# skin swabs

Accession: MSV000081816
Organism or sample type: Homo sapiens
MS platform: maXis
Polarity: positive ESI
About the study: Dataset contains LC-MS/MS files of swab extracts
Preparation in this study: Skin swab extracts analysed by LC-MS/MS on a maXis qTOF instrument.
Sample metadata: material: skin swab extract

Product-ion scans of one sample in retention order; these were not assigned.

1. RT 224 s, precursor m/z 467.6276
mz,intensity
89.060,29
117.092,28
133.087,100
134.087,23
135.106,22
177.115,97
183.136,21
219.123,23
221.137,53
272.174,22
283.181,54
415.250,30
429.228,22
435.273,22

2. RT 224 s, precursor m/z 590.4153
mz,intensity
103.076,13
161.075,11
199.126,9
283.173,11
345.137,11
408.983,10
443.996,11
446.966,11
550.670,13
573.388,39
574.313,10
574.372,19
588.387,11
590.415,100

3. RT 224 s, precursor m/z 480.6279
mz,intensity
80.055,12
89.062,60
124.079,21
130.087,13
131.071,12
133.086,100
155.099,25
177.110,53
178.114,12
188.106,13
199.125,25
221.137,36
243.151,15
265.168,16

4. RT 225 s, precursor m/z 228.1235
mz,intensity
91.060,13
96.087,12
145.931,19
147.118,19
168.969,2
183.148,11
228.120,100

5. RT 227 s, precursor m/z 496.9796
mz,intensity
89.060,41
133.087,100
134.085,7
155.102,10
175.097,10
177.114,57
195.127,7
199.129,13
215.129,6
221.141,29
243.152,8
265.170,12
287.183,7
450.284,6

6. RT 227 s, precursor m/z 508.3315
mz,intensity
89.060,59
102.066,15
131.069,7
133.086,100
155.099,21
177.113,63
178.116,8
199.125,18
210.119,7
221.138,29
265.164,24
276.155,6
309.190,10
371.234,7

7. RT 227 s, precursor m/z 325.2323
mz,intensity
86.098,28
91.056,17
162.129,17
163.071,16
165.085,11
206.122,22
217.157,14
219.174,19
233.164,100
234.172,14
239.139,15
247.179,16
261.051,16
300.085,16

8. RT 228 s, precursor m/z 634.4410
mz,intensity
118.083,22
129.057,18
133.090,44
157.083,17
171.120,17
177.120,16
351.239,32
396.948,17
598.228,16
600.981,22
617.422,37
631.994,16
632.353,23
634.444,100

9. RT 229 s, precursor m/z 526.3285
mz,intensity
87.044,16
89.063,49
102.070,23
117.092,17
130.086,21
133.086,83
161.116,14
177.112,100
199.126,13
221.140,54
228.122,13
265.164,14
353.222,17
507.279,14

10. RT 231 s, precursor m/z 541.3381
mz,intensity
89.060,29
117.092,10
133.086,100
155.101,11
177.115,44
199.123,11
210.115,10
215.128,12
219.121,15
221.137,24
243.152,18
263.152,10
265.164,10
353.220,14

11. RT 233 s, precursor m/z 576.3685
mz,intensity
89.060,62
102.065,8
133.087,100
166.091,10
177.112,51
178.111,11
188.106,14
199.126,11
221.137,45
243.151,12
252.168,8
295.687,9
310.195,7
570.689,9

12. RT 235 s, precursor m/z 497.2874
mz,intensity
133.090,19
135.101,18
149.023,28
189.040,18
193.051,65
194.052,37
218.038,17
219.153,25
237.076,100
262.104,19
286.030,18
306.123,17
488.766,17
491.286,17

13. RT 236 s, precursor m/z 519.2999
mz,intensity
89.061,24
101.064,18
133.084,26
149.023,29
175.097,19
193.050,100
203.125,17
221.137,24
237.079,37
261.185,16
395.223,15
467.266,15
513.263,22
519.292,43

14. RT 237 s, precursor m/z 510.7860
mz,intensity
87.047,30
133.086,34
193.049,100
214.075,13
231.028,13
237.078,12
238.083,12
244.842,14
253.061,15
263.170,12
285.131,18
354.203,12
387.162,14
494.335,12

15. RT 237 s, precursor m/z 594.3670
mz,intensity
88.046,24
89.062,74
117.093,59
133.086,79
157.089,26
166.090,32
177.109,100
221.120,28
221.147,25
280.112,31
456.064,26
577.642,28
591.363,24
592.401,25

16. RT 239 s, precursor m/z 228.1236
mz,intensity
116.075,11
141.942,9
145.937,10
155.032,6
192.182,8
211.138,4
228.123,100

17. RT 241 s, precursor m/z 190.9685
mz,intensity
111.002,5
123.043,6
129.008,5
139.005,10
172.037,4
172.955,85
174.955,8
190.968,100

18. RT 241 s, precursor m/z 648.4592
mz,intensity
175.057,100
191.131,94
233.165,95
275.164,92
311.207,87
353.144,98
353.203,75
427.246,80
456.290,75
523.284,95
590.328,77
631.415,78
632.453,92
646.780,92

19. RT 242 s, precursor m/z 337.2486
mz,intensity
103.039,78
169.084,72
219.112,59
219.132,65
219.178,63
221.173,80
228.120,70
249.165,84
259.156,65
275.193,72
277.140,74
279.246,68
289.223,67
290.094,100

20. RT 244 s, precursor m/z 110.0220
mz,intensity
87.007,38
98.015,26
99.014,65
110.020,100

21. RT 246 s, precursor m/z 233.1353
mz,intensity
105.068,58
155.083,33
174.134,76
178.080,48
179.081,40
191.083,100
192.102,39
205.104,51

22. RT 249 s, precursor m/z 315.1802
mz,intensity
109.101,10
127.149,11
149.027,16
161.131,10
175.143,11
194.109,12
211.148,12
212.207,34
259.204,15
269.187,22
277.218,20
278.236,11
313.255,11
315.178,100

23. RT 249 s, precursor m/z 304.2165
mz,intensity
107.078,12
123.123,13
133.099,14
174.146,12
188.130,100
189.121,13
190.106,14
211.205,14
237.103,16
250.187,16
258.217,12
259.172,12
287.215,17
304.213,73

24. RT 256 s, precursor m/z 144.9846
mz,intensity
89.058,78
97.068,47
104.009,59
121.967,98
122.106,19
144.987,100

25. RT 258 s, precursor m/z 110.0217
mz,intensity
80.360,5
87.005,54
89.508,47
98.513,85
110.020,100

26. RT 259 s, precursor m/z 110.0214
mz,intensity
87.003,30
90.010,20
98.015,34
99.014,30
108.016,5
110.020,100

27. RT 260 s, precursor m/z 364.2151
mz,intensity
105.071,33
111.078,33
148.071,26
162.103,81
169.105,43
181.113,29
230.152,63
238.219,36
255.172,53
301.177,77
316.201,100
343.998,44
362.318,29
364.211,90

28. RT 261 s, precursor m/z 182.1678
mz,intensity
97.967,53
115.990,30
141.959,100
145.102,14
159.972,50
160.036,5
177.953,28

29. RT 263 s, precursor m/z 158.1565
mz,intensity
116.978,17
124.969,15
141.095,18
158.154,100

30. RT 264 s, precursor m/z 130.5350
mz,intensity
103.956,16
113.060,100
121.967,73
